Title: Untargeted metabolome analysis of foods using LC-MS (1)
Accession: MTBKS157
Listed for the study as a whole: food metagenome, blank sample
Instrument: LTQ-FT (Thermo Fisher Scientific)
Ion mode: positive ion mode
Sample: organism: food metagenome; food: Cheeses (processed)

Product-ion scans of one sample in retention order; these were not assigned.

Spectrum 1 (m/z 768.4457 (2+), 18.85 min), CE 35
647.1713;1000 / 759.8380;648 / 1292.8942;326 / 638.3356;259 / 1154.7096;202 / 857.7042;198 / 679.4188;170 / 695.6468;157 / 750.9328;151 / 751.5935;144 / 1282.7837;126 / 364.2843;126 / 1017.6235;118 / 1293.9568;116 / 1155.7625;100 / 1283.7549;86 / 519.4737;86 / 729.5411;74 / 760.6030;73 / 994.7117;70 / 858.7626;70 / 752.2464;64

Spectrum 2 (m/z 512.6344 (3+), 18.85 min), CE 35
647.0320;1000 / 647.7025;683 / 464.2760;181 / 244.1298;174 / 638.3445;144 / 501.4022;91 / 489.1235;60 / 639.2079;49 / 774.5266;46 / 365.4517;36 / 454.9559;33 / 458.3457;30

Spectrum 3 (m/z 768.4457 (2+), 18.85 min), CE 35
759.8072;1000 / 647.0294;755 / 647.7507;578 / 1292.8320;333 / 760.7335;257 / 638.3168;251 / 857.6553;230 / 1293.8320;195 / 751.0212;178 / 751.7525;165 / 1017.7358;149 / 695.6743;139 / 679.4182;139 / 1155.7212;134 / 1154.6870;131 / 519.3959;117 / 994.7183;111 / 364.2919;111 / 1282.7599;110 / 639.0823;109 / 729.5519;107 / 1283.7307;93

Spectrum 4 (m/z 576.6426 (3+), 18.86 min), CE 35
558.2775;1000 / 245.1093;752 / 479.2653;625 / 540.3270;442 / 567.7931;311 / 559.3641;243 / 445.0732;194 / 332.1101;185 / 568.5052;144 / 314.2543;137 / 511.8276;126 / 560.2791;111 / 411.0710;106 / 329.0279;96 / 512.8834;82 / 792.3586;81 / 316.1786;78 / 244.0833;76 / 399.3015;75 / 522.3973;69 / 1007.8394;65 / 888.6721;59

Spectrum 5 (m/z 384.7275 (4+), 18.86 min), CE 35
431.8664;1000 / 507.3262;658 / 464.3536;503 / 469.9644;458 / 348.5209;365 / 373.6574;273 / 341.4477;104 / 465.2309;41 / 226.8289;37 / 376.6622;37 / 470.9016;35 / 352.5110;31 / 375.6476;30

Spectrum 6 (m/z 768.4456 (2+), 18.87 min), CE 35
647.2599;1000 / 759.7836;596 / 1292.7883;243 / 695.7680;161 / 638.3383;159 / 857.6202;157 / 1293.8182;146 / 750.9189;146 / 1154.6654;121 / 1282.7618;119 / 751.6340;118 / 1017.6123;116 / 679.4034;105 / 519.4465;89 / 364.3202;89 / 1283.8047;78 / 1155.7540;73 / 760.7300;72 / 994.7077;72 / 729.6218;70 / 858.6751;55 / 244.1907;50

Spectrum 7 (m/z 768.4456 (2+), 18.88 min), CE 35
647.2096;1000 / 759.8777;925 / 1292.8649;260 / 1293.8417;203 / 638.4127;183 / 760.6926;176 / 857.5908;171 / 679.3855;135 / 751.7195;135 / 1282.7999;133 / 1154.7036;122 / 750.9057;102 / 994.6371;102 / 1155.6824;98 / 1017.6574;97 / 364.3246;93 / 858.6490;92 / 519.4678;91 / 648.0744;89 / 695.5267;78 / 639.1426;77 / 629.6591;76

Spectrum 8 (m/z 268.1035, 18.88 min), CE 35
135.9463;1000

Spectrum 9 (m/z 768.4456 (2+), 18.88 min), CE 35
647.2230;1000 / 759.9172;914 / 760.7178;236 / 1292.8153;211 / 857.6456;190 / 751.7393;184 / 1293.8274;180 / 638.3825;147 / 695.8724;135 / 648.0884;131 / 1282.7847;118 / 750.9229;108 / 679.4074;107 / 1017.5987;100 / 1155.7175;97 / 364.3197;94 / 519.4135;90 / 729.5839;85 / 1294.7903;83 / 639.2574;83 / 1154.6456;74 / 858.7281;70

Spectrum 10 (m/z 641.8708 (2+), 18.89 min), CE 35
578.1020;1000 / 1017.6486;562 / 569.1442;385 / 1039.6543;340 / 1018.7068;230 / 231.0940;160 / 633.3852;149 / 1040.7677;120 / 509.5374;106 / 244.2025;83 / 679.3994;83 / 911.5148;69 / 604.5101;62 / 920.6408;60 / 774.4904;56 / 266.3374;41 / 807.7244;34

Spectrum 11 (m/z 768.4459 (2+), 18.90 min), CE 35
647.2495;1000 / 760.1978;663 / 759.5473;404 / 1292.8885;257 / 751.7953;198 / 638.2784;188 / 857.6517;184 / 1293.9398;170 / 1154.6840;161 / 750.9296;141 / 679.4855;133 / 1155.7037;126 / 1282.7744;120 / 994.7359;113 / 364.3669;111 / 1017.5572;99 / 1283.7719;96 / 648.0654;96 / 696.2258;91 / 519.5378;85 / 858.5948;82 / 639.0858;78

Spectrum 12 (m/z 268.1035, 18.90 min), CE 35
135.9408;1000
